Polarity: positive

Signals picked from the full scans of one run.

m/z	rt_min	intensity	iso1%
602.872	2.81	4.8e3	-
483.914	2.81	4.6e3	-
753.589	2.81	4.0e3	-
618.128	2.82	1.6e4	88
741.745	2.82	1.2e4	-
530.109	2.82	1.1e4	-
743.393	2.82	1.0e4	45
741.947	2.82	8.4e3	-
553.267	2.82	7.7e3	-
603.080	2.82	5.8e3	-
774.162	2.82	5.5e3	-
484.241	2.82	4.9e3	-
461.249	2.82	4.4e3	-
218.974	2.82	4.0e3	-
645.307	2.82	1.2e4	99
742.145	2.82	6.2e3	-
257.979	2.82	4.4e3	-
774.759	2.82	4.2e3	-
686.354	2.83	1.5e4	-
645.472	2.83	1.4e4	-
553.548	2.83	7.7e3	-
774.359	2.83	7.6e3	-
774.558	2.83	7.1e3	-
774.155	2.83	7.0e3	-
645.132	2.83	5.8e3	-
686.853	2.83	4.8e3	-
647.450	2.83	4.2e3	-
529.336	2.83	2.3e4	-
717.662	2.83	1.9e4	-
556.689	2.83	9.1e3	-
860.990	2.83	8.9e3	-
778.957	2.83	8.3e3	-
556.834	2.83	8.3e3	-
648.972	2.83	7.4e3	168
779.159	2.83	6.0e3	-
463.275	2.83	6.0e3	-
682.357	2.83	5.0e3	-
556.402	2.83	4.6e3	-
512.613	2.83	4.5e3	-
383.945	2.83	4.3e3	-
498.946	2.84	2.2e4	79
494.173	2.84	1.2e4	-
732.264	2.84	1.1e4	67
649.133	2.84	1.1e4	111
556.545	2.84	1.1e4	-
506.484	2.84	1.0e4	74
747.909	2.84	1.0e4	91
459.279	2.84	7.9e3	-
576.625	2.84	7.9e3	92
649.629	2.84	7.5e3	-
778.760	2.84	7.1e3	-
779.370	2.84	6.4e3	-
556.979	2.84	5.6e3	-
833.281	2.84	5.5e3	79
407.238	2.84	5.3e3	-
647.619	2.84	5.1e3	-
528.265	2.84	4.7e3	-
778.554	2.84	4.5e3	-
624.790	2.84	4.2e3	-
682.870	2.84	4.1e3	-
538.621	2.84	4.1e3	-
615.427	2.84	2.4e4	-
861.191	2.84	2.0e4	-
814.310	2.84	1.5e4	73
538.334	2.84	1.4e4	-
555.858	2.84	1.4e4	66
585.812	2.84	9.0e3	83
724.154	2.84	7.2e3	-
619.307	2.84	6.0e3	-
868.777	2.84	5.9e3	-
691.650	2.84	5.2e3	-
811.768	2.84	5.1e3	-
734.568	2.84	4.7e3	-
734.365	2.84	4.4e3	-
759.225	2.84	4.2e3	73
691.483	2.84	4.1e3	-
513.610	2.85	1.7e4	80
748.674	2.85	1.3e4	-
703.849	2.85	1.1e4	66
724.318	2.85	1.0e4	100
676.475	2.85	1.0e4	-
473.760	2.85	9.6e3	-
676.313	2.85	8.6e3	112
578.230	2.85	7.1e3	-
482.224	2.85	7.0e3	69
376.564	2.85	6.0e3	-
580.125	2.85	6.0e3	-
538.751	2.85	5.9e3	-
597.206	2.85	5.8e3	-
811.569	2.85	5.5e3	-
898.212	2.85	5.2e3	-
441.267	2.85	5.0e3	-
811.370	2.85	4.8e3	-
579.698	2.85	4.6e3	-
620.317	2.85	4.1e3	-
517.977	2.85	1.5e4	-
869.177	2.85	1.2e4	-
423.223	2.85	1.2e4	-
868.979	2.85	8.9e3	-
538.874	2.85	7.3e3	-
641.862	2.85	7.3e3	-
676.814	2.85	6.0e3	-
564.339	2.85	5.7e3	-
621.130	2.85	5.6e3	-
755.164	2.85	5.0e3	-
508.728	2.85	4.5e3	-
861.988	2.86	2.5e4	-
862.191	2.86	1.4e4	-
724.489	2.86	1.2e4	68
740.367	2.86	9.7e3	73
388.951	2.86	8.5e3	-
564.826	2.86	7.7e3	61
869.579	2.86	7.4e3	-
538.998	2.86	6.9e3	-
402.431	2.86	6.2e3	-
672.483	2.86	5.1e3	95
720.660	2.86	4.6e3	-
579.592	2.86	2.1e4	88
642.007	2.86	1.7e4	-
435.200	2.86	1.6e4	-
388.442	2.86	1.5e4	-
518.601	2.86	1.3e4	65
898.401	2.86	1.2e4	-
869.379	2.86	1.1e4	-
554.267	2.86	1.1e4	85
388.693	2.86	1.1e4	-
616.286	2.86	1.1e4	-
536.575	2.86	1.0e4	63
784.875	2.86	1.0e4	110
506.563	2.86	7.1e3	-
776.896	2.86	6.9e3	-
389.201	2.86	5.5e3	-
505.268	2.86	5.4e3	-
672.644	2.86	5.4e3	-
519.260	2.86	5.4e3	-
530.915	2.86	5.0e3	-
565.938	2.86	5.0e3	-
444.437	2.86	4.8e3	-
692.149	2.86	4.6e3	-
720.649	2.86	4.4e3	-
580.591	2.86	4.1e3	-
898.601	2.87	2.1e4	-
643.573	2.87	2.1e4	105
458.018	2.87	1.9e4	-
616.140	2.87	1.8e4	-
434.946	2.87	1.5e4	58
603.819	2.87	1.2e4	25
592.326	2.87	1.2e4	66
755.330	2.87	8.5e3	107
862.386	2.87	8.1e3	-
857.752	2.87	7.0e3	146
402.936	2.87	6.9e3	-
314.487	2.87	6.8e3	-
395.221	2.87	6.3e3	66
691.984	2.87	6.3e3	-
539.122	2.87	6.0e3	-
672.473	2.87	5.4e3	90
616.427	2.87	5.3e3	-
444.683	2.87	4.7e3	-
471.220	2.87	4.7e3	-
862.576	2.87	4.0e3	-
898.797	2.87	2.5e4	-
609.688	2.87	1.7e4	128
455.637	2.87	1.1e4	-
428.674	2.87	1.0e4	63
402.685	2.87	9.6e3	-
755.495	2.87	9.5e3	50
279.096	2.87	7.9e3	-
872.311	2.87	7.5e3	-
447.650	2.87	6.1e3	53
474.910	2.87	6.0e3	-
467.254	2.87	6.0e3	-
524.930	2.87	5.9e3	-
502.620	2.87	5.7e3	-
653.304	2.87	5.7e3	-
786.394	2.87	4.5e3	-
562.392	2.87	4.1e3	-
899.005	2.88	2.2e4	-
623.563	2.88	1.8e4	-
899.202	2.88	1.6e4	-
648.300	2.88	1.5e4	-
642.720	2.88	1.4e4	-
648.701	2.88	1.2e4	-
632.551	2.88	1.1e4	-
834.373	2.88	1.0e4	-
648.102	2.88	9.7e3	-
565.281	2.88	9.7e3	-
856.355	2.88	9.3e3	-
642.865	2.88	8.8e3	-
632.297	2.88	8.7e3	111
560.327	2.88	7.9e3	44
906.398	2.88	7.5e3	-
546.040	2.88	6.4e3	-
906.587	2.88	6.2e3	-
585.791	2.88	6.2e3	-
562.129	2.88	6.1e3	-
520.805	2.88	5.9e3	66
906.792	2.88	5.7e3	-
562.262	2.88	5.1e3	-
512.582	2.88	5.1e3	-
